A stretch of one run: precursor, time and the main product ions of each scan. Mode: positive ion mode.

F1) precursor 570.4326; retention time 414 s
177.1101:51 183.2106:29 221.1424:39 315.2892:35 345.1314:28 371.2274:45 373.9510:27 553.4268:100 554.4419:82 568.2840:27

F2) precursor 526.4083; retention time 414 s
133.0854:22 177.1081:18 183.2085:18 221.1408:23 239.1450:22 327.2010:40 328.1908:19 509.4027:100 510.4043:25 511.4011:23

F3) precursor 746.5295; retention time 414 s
163.0672:41 226.9532:45 259.1546:45 297.2047:50 327.2296:46 361.2140:39 467.2311:39 629.2244:52 695.2241:42 729.5270:100

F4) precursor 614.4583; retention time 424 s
173.0829:56 199.1470:59 317.2139:57 386.6739:60 415.2561:82 446.9392:57 471.0981:70 509.4311:61 597.4610:100 598.4631:68

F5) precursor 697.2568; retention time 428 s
158.9587:22 162.9406:21 178.0969:19 371.2436:19 424.8917:27 453.0753:20 551.2156:21 567.2626:22 581.2342:30 596.2604:100

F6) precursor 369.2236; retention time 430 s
99.0067:74 133.0930:68 134.0914:63 135.0774:100 145.1137:71 163.1135:95 195.1164:68 287.3299:81 304.0904:70 330.2078:65

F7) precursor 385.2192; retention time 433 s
178.0961:12 181.0834:24 257.1516:74 261.1510:16 298.1925:100 299.1915:19 315.2002:13 339.1923:20 349.1299:10 367.2156:11

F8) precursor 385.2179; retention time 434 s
178.0965:11 217.1227:8 257.1509:40 297.1837:9 298.1888:100 299.1947:22 315.1966:8 339.1922:42 340.1936:9 367.2244:9

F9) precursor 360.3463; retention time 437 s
179.1049:29 226.9509:31 235.1341:59 268.2998:86 274.1917:100 275.1951:30 305.1565:33 315.1796:25 358.2897:30 358.3725:34

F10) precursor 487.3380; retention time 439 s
173.0697:88 269.0386:82 283.1925:91 350.9161:91 360.1517:100 375.0332:98 400.2503:89 406.1852:89 464.4344:100 485.3370:95

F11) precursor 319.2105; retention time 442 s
119.0851:14 131.0840:10 147.1156:11 159.1128:11 175.1072:12 257.1896:11 275.1998:35 316.7149:12 317.1121:9 317.2081:100

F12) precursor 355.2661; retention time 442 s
145.0987:63 183.0708:71 239.0970:100 288.9216:69 303.1318:99 305.0789:69 310.0915:87 316.2092:69 353.2060:72 353.2606:67

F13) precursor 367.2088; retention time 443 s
109.0999:72 201.1010:52 215.0582:51 285.0750:83 286.3069:64 287.3217:80 327.1903:72 340.2315:51 365.1953:100 365.2561:60

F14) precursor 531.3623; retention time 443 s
129.0641:65 174.0926:100 178.0992:56 185.0505:59 261.1484:59 311.1901:68 322.1338:64 359.2085:55 480.5019:63 529.2902:75

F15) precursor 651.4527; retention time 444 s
235.1287:38 263.1616:5 337.2340:100 338.2370:32 339.2355:5 349.1627:4

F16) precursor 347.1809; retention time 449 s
105.0673:41 129.0707:44 143.0669:42 151.0930:61 263.1804:58 299.1993:47 300.1998:48 327.2314:100 335.2858:44 345.2420:79

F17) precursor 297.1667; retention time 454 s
161.8751:55 214.9153:99 226.9595:86 236.2104:58 244.1263:52 251.2036:97 253.2139:50 285.1894:53 295.1465:71 295.2578:100

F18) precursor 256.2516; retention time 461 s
88.0772:92 102.0938:80 109.1041:79 143.9983:92 197.1301:80 205.1064:97 211.9871:100 215.0845:79 240.1416:89 247.1006:95

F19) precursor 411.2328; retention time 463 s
110.0343:12 164.0820:11 203.1033:19 244.1414:19 324.2053:29 341.2058:15 365.2095:100 366.2107:20 393.2442:30 409.2372:13

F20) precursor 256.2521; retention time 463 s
105.0673:67 121.1027:100 128.9668:84 130.1176:87 144.0842:79 163.1537:70 180.0701:79 187.0539:77 212.2159:69 240.2683:75

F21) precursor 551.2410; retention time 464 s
226.9613:77 251.2037:42 288.9212:60 449.2109:53 460.2170:60 477.2663:46 523.2755:56 533.2560:100 534.2513:44 548.3317:63

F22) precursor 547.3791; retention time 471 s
95.0795:10 293.1782:100 294.1832:45 311.1873:81 312.1934:15 329.2004:20 404.2268:10 481.2616:12 493.2544:13 545.3644:13

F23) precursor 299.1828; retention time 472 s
98.0681:35 121.1017:42 149.1331:46 150.1313:35 220.2162:62 237.2208:71 238.2241:100 249.7863:41 250.1198:33 257.2428:36

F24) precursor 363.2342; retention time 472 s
223.1325:14 234.1583:100 235.1290:14 235.1600:14 263.1640:21 274.1533:12 275.1604:56 276.1640:15 345.2505:19 346.2404:25

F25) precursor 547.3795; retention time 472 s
219.0434:5 253.1888:5 293.1779:100 294.1814:26 311.1895:64 312.1904:5 329.1992:18 521.2556:10 545.3554:7 545.4091:10

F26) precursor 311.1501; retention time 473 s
109.1044:7 135.0438:56 136.0469:12 147.0455:14 150.0681:8 161.0956:100 162.0974:15 200.0786:10 222.1328:8 309.1262:18

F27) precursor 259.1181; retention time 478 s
120.9867:29 144.0532:29 152.9413:34 177.1205:29 215.0290:31 219.9956:32 241.0528:33 241.1578:32 257.1009:100 257.1869:30

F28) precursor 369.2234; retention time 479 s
121.0610:30 226.9484:30 235.1223:33 259.1286:58 288.2389:30 304.1310:31 329.1730:32 329.2480:31 333.1515:39 367.1913:100

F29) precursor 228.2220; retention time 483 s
137.1316:23 142.9703:30 145.9269:36 149.0741:24 161.0565:48 173.0293:23 186.9610:24 191.0341:27 217.0152:100 218.0124:22

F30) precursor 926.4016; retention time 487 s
378.1794:61 421.1172:64 657.2825:74 664.3554:78 795.3173:99 876.3969:90 877.4086:80 890.4255:63 908.4340:100 922.0009:58

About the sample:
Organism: Cyanobacteria
Acquired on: maXis
Preparation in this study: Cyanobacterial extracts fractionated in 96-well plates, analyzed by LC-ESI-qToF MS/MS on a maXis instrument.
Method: LC-ESI-qToF MS/MS, maXis
Study: Cyanobacteria
